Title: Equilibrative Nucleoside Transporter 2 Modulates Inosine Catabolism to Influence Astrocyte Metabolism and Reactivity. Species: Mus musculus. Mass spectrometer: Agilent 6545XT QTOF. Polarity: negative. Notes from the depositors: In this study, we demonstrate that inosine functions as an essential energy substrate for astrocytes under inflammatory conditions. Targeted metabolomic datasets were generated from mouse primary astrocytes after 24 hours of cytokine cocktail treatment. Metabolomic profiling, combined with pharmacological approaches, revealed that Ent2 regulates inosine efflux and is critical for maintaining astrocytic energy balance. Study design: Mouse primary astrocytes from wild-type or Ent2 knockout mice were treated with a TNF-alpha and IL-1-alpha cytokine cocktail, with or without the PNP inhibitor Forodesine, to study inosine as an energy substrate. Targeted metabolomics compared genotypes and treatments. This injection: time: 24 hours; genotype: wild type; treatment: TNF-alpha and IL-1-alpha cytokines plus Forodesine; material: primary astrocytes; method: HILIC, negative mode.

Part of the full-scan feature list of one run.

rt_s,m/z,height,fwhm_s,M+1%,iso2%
517,179.0,3.9e2,29,-,-
517,173.0,6.3e3,294,-,-
519,156.9,4.4e2,91,-,-
519,234.0,5.9e2,6,-,-
520,683.3,1.2e3,16,26,-
520,197.0,1.4e3,8,-,-
521,79.0,9.5e2,5,-,-
522,197.0,1.2e3,9,-,-
523,155.9,5.9e2,225,-,-
524,97.0,3.9e2,24,-,-
524,234.0,5.5e2,6,-,-
526,79.0,9.9e2,4,-,-
528,234.0,5.8e2,5,-,-
530,79.0,8.0e2,4,-,-
531,120.0,3.7e2,4,-,-
532,197.0,1.2e3,3,-,-
532,195.9,3.6e2,31,-,-
534,234.0,6.9e2,2,-,-
534,83.0,3.8e2,36,-,-
536,79.0,9.3e2,3,-,-
537,234.0,5.4e2,3,-,-
537,197.0,1.2e3,6,-,-
538,477.7,4.1e2,34,-,-
539,234.0,5.7e2,5,-,-
540,79.0,9.6e2,7,-,-
541,120.0,4.0e2,10,-,-
542,197.0,1.2e3,12,-,-
542,85.0,4.9e2,62,-,-
545,234.0,6.1e2,4,-,-
546,234.0,5.5e2,5,-,-
550,234.0,5.7e2,3,-,-
554,234.0,5.7e2,2,-,-
555,197.0,1.3e3,14,-,-
557,234.0,5.7e2,2,-,-
557,79.0,9.8e2,11,-,-
559,234.0,4.7e2,4,-,-
565,234.0,6.3e2,3,-,-
566,255.2,4.2e2,64,-,-
566,79.0,9.2e2,4,-,-
568,463.1,3.6e2,7,-,-
568,197.0,1.1e3,14,-,-
568,234.0,6.7e2,5,-,-
568,120.0,5.2e2,2,-,-
570,79.0,9.1e2,3,-,-
572,120.0,4.1e2,18,-,-
573,79.0,9.6e2,6,-,-
573,119.0,2.7e3,398,-,-
573,234.0,5.4e2,4,-,-
574,174.0,6.1e2,235,-,-
580,79.0,9.5e2,11,-,-
581,234.0,6.4e2,8,-,-
587,120.0,5.2e2,11,-,-
589,197.0,1.1e3,15,-,-
590,79.0,6.8e2,2,-,-
591,234.0,5.7e2,10,-,-
596,79.0,9.7e2,12,-,-
598,258.9,6.4e2,160,-,-
599,197.0,1.0e3,5,-,-
600,234.0,6.5e2,3,-,-
601,120.0,4.6e2,12,-,-
605,234.0,5.2e2,3,-,-
605,85.0,4.0e2,3,-,-
606,79.0,9.0e2,15,-,-
608,234.0,5.4e2,3,-,-
609,478.1,4.1e2,18,-,-
612,303.5,4.5e2,39,-,-
613,234.0,6.5e2,5,-,-
613,197.0,1.4e3,15,-,-
615,156.9,3.8e2,21,-,-
617,111.0,3.9e2,27,-,-
617,83.0,3.6e2,24,-,-
618,120.0,4.7e2,11,-,-
620,79.0,8.0e2,8,-,-
620,272.9,5.1e2,168,-,-
621,234.0,7.0e2,7,-,-
622,77.0,1.0e4,335,-,-
623,197.0,1.0e3,10,-,-
623,234.0,4.9e2,6,-,-
626,255.2,3.9e2,22,-,-
626,516.6,3.7e2,32,-,-
627,79.0,8.5e2,8,-,-
628,197.0,1.5e3,4,-,-
629,234.0,7.0e2,8,-,-
631,78.0,7.4e2,230,-,-
632,197.0,1.1e3,2,-,-
633,79.0,6.5e2,5,-,-
634,120.0,4.6e2,4,-,-
636,120.0,4.6e2,3,-,-
637,79.0,7.7e2,4,-,-
638,120.0,5.4e2,5,-,-
639,79.0,7.9e2,9,-,-
639,260.1,3.9e2,6,-,-
640,234.0,6.2e2,7,-,-
643,197.0,1.2e3,19,-,-
644,232.9,1.5e3,222,-,-
645,120.0,4.6e2,6,-,-
649,347.1,3.7e2,8,-,-
651,234.0,6.4e2,3,-,-
652,120.0,4.8e2,6,-,-
654,175.0,5.4e2,164,-,-
